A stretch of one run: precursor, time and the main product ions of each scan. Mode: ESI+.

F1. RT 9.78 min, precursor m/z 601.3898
109.066 5
175.150 3
181.162 7
193.157 3
253.122 4
267.173 9
277.156 4
295.169 100
296.172 23
313.175 4
355.192 10
356.202 7

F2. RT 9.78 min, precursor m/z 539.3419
167.143 5
267.173 7
268.176 3
277.161 4
295.169 100
296.173 23
313.176 5
353.172 13
355.185 8

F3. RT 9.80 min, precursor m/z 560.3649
153.128 6
225.128 3
267.174 6
277.159 4
285.184 3
295.169 18
296.173 5
313.180 100
314.183 24
315.186 3
355.191 3
543.328 4

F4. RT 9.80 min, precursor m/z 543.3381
153.128 13
207.119 5
225.075 9
225.129 5
251.144 12
253.121 6
267.174 10
277.161 6
285.183 4
295.170 39
296.172 11
313.179 100
314.182 22
355.190 5

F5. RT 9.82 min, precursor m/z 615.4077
167.144 7
179.150 11
181.162 8
197.092 4
197.131 5
295.169 100
295.209 5
296.176 14
297.181 4
311.153 6
313.178 4
336.135 5
355.191 7
554.398 8

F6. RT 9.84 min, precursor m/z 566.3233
201.054 4
295.170 8
335.161 54
336.164 12
395.182 100
396.185 26
505.289 20
506.294 6
566.315 79

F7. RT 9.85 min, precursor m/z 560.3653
153.129 7
267.174 7
277.158 4
285.185 3
295.169 18
296.173 4
313.181 100
314.183 24
355.190 3
543.329 4

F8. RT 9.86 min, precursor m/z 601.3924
88.075 8
193.159 7
199.129 7
267.175 9
277.162 8
295.168 100
296.171 25
296.202 7
313.177 19
335.163 14
501.258 13
502.265 12
539.331 7
601.393 19

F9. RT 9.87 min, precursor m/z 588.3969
181.159 8
267.174 10
277.159 4
295.170 100
296.173 25
313.179 9
355.189 8

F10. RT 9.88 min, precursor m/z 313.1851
123.080 32
163.111 19
171.080 17
191.106 14
207.116 28
211.113 15
225.127 43
249.165 17
253.122 22
267.174 47
277.159 22
285.184 20
295.168 100
296.170 26

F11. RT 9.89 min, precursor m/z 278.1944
84.079 4
91.053 7
92.060 1
105.071 7
117.070 9
149.024 22
155.083 2
178.075 4
191.084 4
192.098 2
205.097 2
233.132 33
234.136 3
278.190 100

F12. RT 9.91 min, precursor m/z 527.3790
265.159 6
267.174 11
277.159 3
285.184 8
295.170 100
296.173 24
313.180 38
314.182 9

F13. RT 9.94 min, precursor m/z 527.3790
265.159 5
267.175 11
277.158 4
285.185 9
295.169 100
296.173 23
313.180 39
314.181 11

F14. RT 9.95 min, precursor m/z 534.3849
267.175 3
295.168 13
313.180 100
314.184 22
315.186 3
517.348 5

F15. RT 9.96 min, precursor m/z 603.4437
88.076 100
133.081 5
179.107 4
249.163 4
267.170 6
277.162 3
295.167 40
296.175 6
311.164 4
313.181 31
335.158 7
501.263 14
502.257 5
601.304 4

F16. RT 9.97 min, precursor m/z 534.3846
267.176 6
285.185 3
295.168 12
313.180 100
314.183 25
517.349 7

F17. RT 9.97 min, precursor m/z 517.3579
193.085 8
197.097 9
207.118 7
209.096 6
225.126 7
249.166 9
251.147 15
253.160 7
267.172 13
285.183 6
295.169 39
296.172 10
313.179 100
314.183 16

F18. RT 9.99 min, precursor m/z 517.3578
193.087 8
207.118 6
209.098 7
239.145 7
249.162 10
251.141 13
253.124 11
267.173 17
277.161 7
285.182 8
295.168 30
313.179 100
314.184 22
517.351 76

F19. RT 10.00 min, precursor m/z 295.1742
169.101 30
195.117 24
197.134 28
207.118 52
210.104 27
211.109 50
225.129 61
234.142 24
235.108 24
249.164 28
262.133 32
267.173 100
268.178 27
277.156 48

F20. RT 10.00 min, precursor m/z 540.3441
264.126 3
267.173 6
295.169 45
296.173 6
335.160 7
353.171 100
354.174 25
355.185 6

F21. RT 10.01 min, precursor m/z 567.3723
295.170 4
335.163 10
336.162 3
353.173 100
354.173 23
355.172 4
379.165 19
380.174 6
395.179 11
396.185 3
565.326 46

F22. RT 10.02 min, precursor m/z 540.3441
267.173 5
277.159 4
295.169 48
296.173 6
313.175 4
335.164 8
353.172 100
354.174 23
355.182 7
540.337 70

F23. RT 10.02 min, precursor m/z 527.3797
265.159 6
267.175 12
277.159 5
285.185 10
295.170 100
296.172 25
297.176 3
313.180 38
314.183 9

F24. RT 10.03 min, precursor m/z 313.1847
171.081 9
195.115 10
197.134 13
199.112 9
207.119 17
211.113 11
225.127 23
249.165 9
253.126 14
267.174 38
277.158 20
285.185 21
295.170 100
296.172 21

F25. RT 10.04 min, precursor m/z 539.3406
295.169 36
296.172 4
335.161 8
353.171 100
354.174 21
355.187 5

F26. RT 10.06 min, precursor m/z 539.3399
264.122 4
295.170 32
296.171 4
335.160 6
353.170 100
353.224 7
354.173 27
355.180 6

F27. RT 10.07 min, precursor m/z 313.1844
123.081 7
143.084 4
171.084 5
187.119 4
195.121 7
207.117 7
211.110 6
225.127 13
249.164 4
253.121 7
267.175 6
285.187 8
295.168 35
313.180 100

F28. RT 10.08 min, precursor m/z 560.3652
153.127 7
225.128 4
237.129 4
253.120 4
267.176 11
277.158 5
285.183 4
295.170 31
296.175 8
313.180 100
314.182 24
355.188 4
543.331 3

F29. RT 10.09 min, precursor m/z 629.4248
88.075 65
167.145 13
235.122 16
251.091 17
262.146 17
267.179 13
269.103 85
293.148 18
295.174 34
308.152 100
309.160 42
311.162 42
312.165 19
313.178 18

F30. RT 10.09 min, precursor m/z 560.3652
153.127 6
225.128 6
237.128 3
267.174 12
277.160 3
285.183 3
295.171 31
296.174 6
313.180 100
314.183 23
355.191 4
543.329 4

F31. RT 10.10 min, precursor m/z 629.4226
88.075 38
251.089 32
265.161 9
269.102 38
270.105 10
293.148 16
295.162 18
308.148 100
309.147 27
311.164 32
313.180 13
326.156 12
568.344 12
629.414 59

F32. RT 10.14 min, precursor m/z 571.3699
97.102 4
181.159 20
267.175 13
268.178 4
277.158 9
295.169 100
296.172 25
297.175 3
313.179 12
355.189 5

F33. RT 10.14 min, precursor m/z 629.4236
88.075 20
161.094 11
251.094 31
269.099 36
275.130 14
283.171 15
293.152 32
295.171 44
308.150 100
309.148 27
311.164 45
326.155 14
329.176 29
571.397 31

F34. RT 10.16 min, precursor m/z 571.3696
97.101 4
181.159 18
225.128 3
239.182 4
267.175 11
277.160 10
295.170 100
296.172 23
313.178 9
355.188 4

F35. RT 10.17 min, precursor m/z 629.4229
88.074 28
167.147 49
247.147 28
251.092 36
267.175 21
269.104 63
275.140 37
293.152 44
308.148 82
309.151 28
311.163 100
312.169 35
326.160 28
595.362 20

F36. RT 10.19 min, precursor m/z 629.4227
119.087 16
167.142 20
209.100 17
227.108 20
265.163 44
267.171 17
269.102 77
290.139 23
293.153 82
295.166 40
308.149 70
311.164 100
312.167 29
329.174 29

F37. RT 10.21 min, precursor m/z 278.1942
84.081 11
91.055 37
105.071 44
106.076 5
115.061 7
117.069 29
149.024 100
155.086 20
156.089 6
191.090 22
192.086 6
204.091 10
233.131 83
234.136 13

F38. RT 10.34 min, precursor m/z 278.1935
91.054 8
105.070 10
117.070 7
141.072 1
149.023 14
155.088 5
179.087 1
191.086 6
192.090 2
205.098 3
218.111 2
233.132 32
234.139 4
278.190 100

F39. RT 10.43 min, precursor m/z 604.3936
211.113 6
225.127 6
237.128 7
239.105 6
249.162 6
253.123 7
267.174 22
277.158 19
295.169 100
296.173 22
313.180 25
337.180 6
355.190 9
467.312 8

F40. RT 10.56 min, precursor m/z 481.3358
215.106 5
223.111 5
255.136 4
269.190 36
270.194 7
279.173 16
280.177 3
297.185 100
298.189 23

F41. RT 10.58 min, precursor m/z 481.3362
167.145 5
215.108 4
227.144 4
237.127 4
241.124 4
255.137 7
269.190 40
270.194 5
279.174 18
280.180 4
297.186 100
298.190 22

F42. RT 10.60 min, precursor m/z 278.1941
84.081 2
91.054 8
105.069 5
117.072 10
149.024 20
155.089 3
191.085 4
205.098 2
218.109 2
233.133 32
234.136 7
278.191 100

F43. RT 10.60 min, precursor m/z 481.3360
167.145 4
227.143 5
255.136 6
269.191 35
270.193 6
279.174 17
280.182 4
297.186 100
298.189 23

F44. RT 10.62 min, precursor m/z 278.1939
91.054 3
105.071 14
117.067 4
129.066 2
149.025 26
155.087 1
179.086 1
191.085 3
205.103 2
209.096 1
209.134 1
233.132 25
234.136 6
278.190 100

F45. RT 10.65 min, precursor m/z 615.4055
73.062 9
133.086 27
135.043 9
196.119 9
237.143 9
239.146 8
267.191 21
277.160 25
295.173 100
296.171 24
297.104 9
313.183 21
323.183 9
554.349 10

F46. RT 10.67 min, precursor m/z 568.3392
295.168 4
307.168 5
335.162 54
336.166 11
395.183 100
396.185 26
397.190 5
507.308 17
508.319 4
568.333 78

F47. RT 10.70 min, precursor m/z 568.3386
295.167 4
307.165 3
313.179 3
335.161 52
336.164 12
395.182 100
396.184 23
397.189 3
507.305 16
508.308 5
568.331 66

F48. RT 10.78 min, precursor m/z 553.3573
181.160 13
239.180 3
253.122 4
267.173 12
277.157 4
295.169 100
295.208 7
296.172 24
313.180 5
335.159 8
353.172 68
354.177 12
355.184 10

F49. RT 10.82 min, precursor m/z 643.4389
88.075 57
102.090 13
171.115 8
195.173 6
260.117 7
265.166 12
267.172 18
283.170 16
293.152 27
295.170 100
296.174 9
311.163 33
313.178 11
355.197 7

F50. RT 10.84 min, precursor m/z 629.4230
88.075 27
195.172 9
199.076 6
220.169 6
225.130 9
277.162 10
280.148 7
295.167 100
296.170 11
308.147 48
309.147 14
313.182 12
326.153 10
629.416 23

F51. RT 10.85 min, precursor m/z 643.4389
88.075 79
149.067 9
267.172 16
269.151 8
277.166 8
293.153 19
295.170 100
295.209 15
296.177 19
311.161 19
313.189 32
329.183 12
585.404 13
643.433 46

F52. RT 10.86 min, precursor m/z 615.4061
181.159 16
225.129 4
239.087 4
253.155 6
255.085 4
267.169 12
279.167 4
295.168 100
296.170 22
313.158 5
313.183 12
355.190 16
367.213 4
554.410 9

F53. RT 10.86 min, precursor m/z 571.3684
181.159 77
182.162 12
225.129 4
249.163 3
267.174 16
277.160 10
285.182 4
295.169 100
296.171 18
297.176 3
313.179 80
355.188 3
557.346 3

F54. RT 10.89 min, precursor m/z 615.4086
161.059 4
181.157 24
187.114 3
195.182 4
239.102 7
255.081 5
267.171 5
277.155 8
295.168 100
296.172 29
297.171 3
355.188 6
554.409 7
555.446 4

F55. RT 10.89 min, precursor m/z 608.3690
335.161 100
336.164 20
353.170 3
395.182 90
396.186 27
397.188 5
608.362 29

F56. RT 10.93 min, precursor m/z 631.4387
123.081 5
181.160 6
225.129 6
265.163 5
267.171 9
269.108 5
277.160 7
293.154 7
295.169 100
296.172 19
311.165 17
355.188 7
629.409 5
631.431 40

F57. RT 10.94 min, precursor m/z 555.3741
267.174 11
277.159 7
295.169 100
296.172 28
297.177 3
313.179 5
355.189 6

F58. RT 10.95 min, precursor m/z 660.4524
88.075 100
89.079 6
183.174 4
267.174 5
295.170 81
296.172 18
313.181 6
355.189 12
660.447 6

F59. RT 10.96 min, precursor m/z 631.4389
225.129 4
267.174 8
293.156 4
295.168 100
296.170 13
311.164 14
313.177 4
355.189 10

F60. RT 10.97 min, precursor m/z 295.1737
183.117 32
185.131 21
188.119 25
197.099 27
197.133 35
207.118 25
211.112 35
225.128 68
239.181 21
249.165 35
253.121 21
253.157 31
267.174 100
277.158 66

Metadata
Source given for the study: eudicotyledons
Instrument: Maxis II q-TOF
Preparation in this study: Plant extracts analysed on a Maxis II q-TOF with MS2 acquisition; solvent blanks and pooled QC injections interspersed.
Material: stem
Project: Various plant parts
MassIVE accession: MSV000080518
